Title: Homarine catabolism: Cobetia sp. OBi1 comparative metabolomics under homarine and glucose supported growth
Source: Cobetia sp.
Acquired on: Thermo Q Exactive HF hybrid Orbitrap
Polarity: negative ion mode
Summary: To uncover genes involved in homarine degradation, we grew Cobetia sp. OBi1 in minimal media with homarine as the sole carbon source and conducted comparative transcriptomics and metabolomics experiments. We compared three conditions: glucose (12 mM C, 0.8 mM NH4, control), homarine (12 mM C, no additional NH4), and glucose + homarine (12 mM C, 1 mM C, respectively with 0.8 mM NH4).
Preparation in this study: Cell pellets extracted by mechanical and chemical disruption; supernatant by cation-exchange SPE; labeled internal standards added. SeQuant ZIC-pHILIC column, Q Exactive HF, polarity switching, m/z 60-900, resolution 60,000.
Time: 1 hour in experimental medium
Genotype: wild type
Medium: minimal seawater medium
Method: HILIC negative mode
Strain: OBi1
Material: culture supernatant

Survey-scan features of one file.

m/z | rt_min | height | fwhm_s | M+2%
210.059 | 0.07 | 6.7e7 | 4 | -
226.054 | 0.07 | 8.4e6 | 4 | -
182.028 | 0.07 | 6.8e6 | 3 | -
141.001 | 0.07 | 6.5e6 | 4 | -
215.074 | 0.07 | 2.1e6 | 14 | -
228.070 | 0.07 | 1.7e6 | 5 | -
214.080 | 0.07 | 1.6e6 | 17 | -
80.964 | 0.08 | 7.8e6 | 9 | -
184.007 | 0.08 | 3.4e6 | 6 | 5
98.024 | 0.08 | 8.9e5 | 5 | -
96.008 | 0.08 | 7.1e5 | 4 | -
61.987 | 0.10 | 2.9e7 | 10 | -
106.040 | 0.10 | 8.5e6 | 3 | -
85.998 | 0.10 | 7.7e6 | 7 | -
116.928 | 0.10 | 4.3e6 | 5 | -
107.035 | 0.10 | 3.6e6 | 5 | -
132.056 | 0.10 | 2.0e6 | 3 | -
96.959 | 0.10 | 1.6e6 | 7 | -
145.051 | 0.10 | 1.4e6 | 3 | -
91.029 | 0.10 | 1.4e6 | 3 | -
122.035 | 0.10 | 1.2e6 | 5 | -
148.051 | 0.10 | 1.2e6 | 3 | -
131.035 | 0.10 | 1.1e6 | 5 | -
86.024 | 0.10 | 1.1e6 | 36 | -
163.062 | 0.10 | 1.0e6 | 3 | -
136.051 | 0.10 | 1.0e6 | 3 | -
134.035 | 0.10 | 9.2e5 | 3 | -
105.045 | 0.10 | 9.0e5 | 3 | -
130.040 | 0.10 | 8.8e5 | 3 | -
120.056 | 0.10 | 8.7e5 | 3 | -
90.009 | 0.10 | 8.6e5 | 5 | -
121.051 | 0.10 | 8.5e5 | 3 | -
133.051 | 0.10 | 8.2e5 | 3 | -
118.040 | 0.10 | 8.1e5 | 3 | -
171.067 | 0.10 | 8.0e5 | 7 | -
93.008 | 0.10 | 7.6e5 | 5 | -
85.028 | 0.10 | 7.1e5 | 19 | -
72.992 | 0.10 | 5.7e5 | 4 | -
186.078 | 0.10 | 5.2e5 | 5 | -
150.066 | 0.10 | 5.2e5 | 3 | -
146.965 | 0.13 | 1.5e6 | 5 | -
209.949 | 0.14 | 1.3e6 | 4 | -
106.040 | 0.17 | 1.1e7 | 4 | -
107.035 | 0.17 | 1.9e6 | 4 | -
132.056 | 0.17 | 1.4e6 | 4 | -
120.056 | 0.17 | 8.0e5 | 4 | -
145.051 | 0.17 | 6.7e5 | 6 | -
105.045 | 0.17 | 6.4e5 | 6 | -
117.018 | 0.17 | 6.0e5 | 24 | -
72.008 | 0.17 | 5.2e5 | 31 | -
96.959 | 0.22 | 7.2e5 | 24 | -
80.964 | 0.28 | 2.8e6 | 11 | -
73.028 | 0.28 | 7.6e5 | 38 | -
106.040 | 0.33 | 9.1e6 | 4 | -
83.024 | 0.33 | 1.7e6 | 4 | -
107.035 | 0.33 | 1.6e6 | 4 | -
109.040 | 0.33 | 1.5e6 | 4 | -
91.029 | 0.33 | 1.0e6 | 4 | -
82.040 | 0.33 | 9.1e5 | 7 | -
132.056 | 0.33 | 8.7e5 | 4 | -
65.013 | 0.33 | 8.4e5 | 6 | -
92.024 | 0.33 | 7.1e5 | 4 | -
145.051 | 0.33 | 6.4e5 | 6 | -
120.056 | 0.33 | 6.4e5 | 4 | -
105.045 | 0.33 | 5.2e5 | 6 | -
80.964 | 0.49 | 2.4e6 | 9 | -
132.056 | 0.54 | 6.1e5 | 4 | -
194.906 | 0.58 | 5.3e5 | 74 | -
80.964 | 0.61 | 1.8e6 | 5 | -
137.940 | 0.63 | 7.3e5 | 107 | -
107.035 | 0.75 | 1.1e6 | 6 | -
109.040 | 0.75 | 8.6e5 | 14 | -
91.029 | 0.75 | 7.2e5 | 6 | -
65.013 | 0.75 | 6.8e5 | 4 | -
82.040 | 0.75 | 6.6e5 | 9 | -
92.024 | 0.75 | 5.4e5 | 3 | -
106.040 | 0.77 | 5.6e6 | 6 | -
80.964 | 0.80 | 1.6e6 | 15 | -
61.987 | 0.94 | 4.8e6 | 9 | -
80.964 | 0.94 | 1.6e6 | 40 | -
62.996 | 1.00 | 7.3e6 | 94 | -
61.987 | 1.01 | 4.8e6 | 13 | -
106.040 | 1.15 | 4.3e6 | 9 | -
83.024 | 1.23 | 1.5e6 | 5 | -
91.029 | 1.23 | 6.2e5 | 5 | -
172.957 | 1.27 | 8.4e5 | 80 | -
61.987 | 1.32 | 4.5e6 | 9 | -
83.024 | 1.40 | 1.5e6 | 3 | -
107.035 | 1.40 | 9.3e5 | 6 | -
168.989 | 1.44 | 5.2e5 | 5 | -
106.040 | 1.48 | 3.7e6 | 4 | -
326.086 | 1.48 | 1.4e6 | 8 | -
107.035 | 1.48 | 7.6e5 | 4 | -
132.056 | 1.48 | 5.6e5 | 4 | -
274.998 | 1.51 | 1.2e6 | 9 | -
94.980 | 1.55 | 1.4e7 | 85 | -
253.087 | 1.55 | 1.8e6 | 6 | -
253.145 | 1.55 | 5.5e5 | 9 | -
157.123 | 1.57 | 4.1e6 | 7 | -
298.055 | 1.57 | 2.3e6 | 6 | -
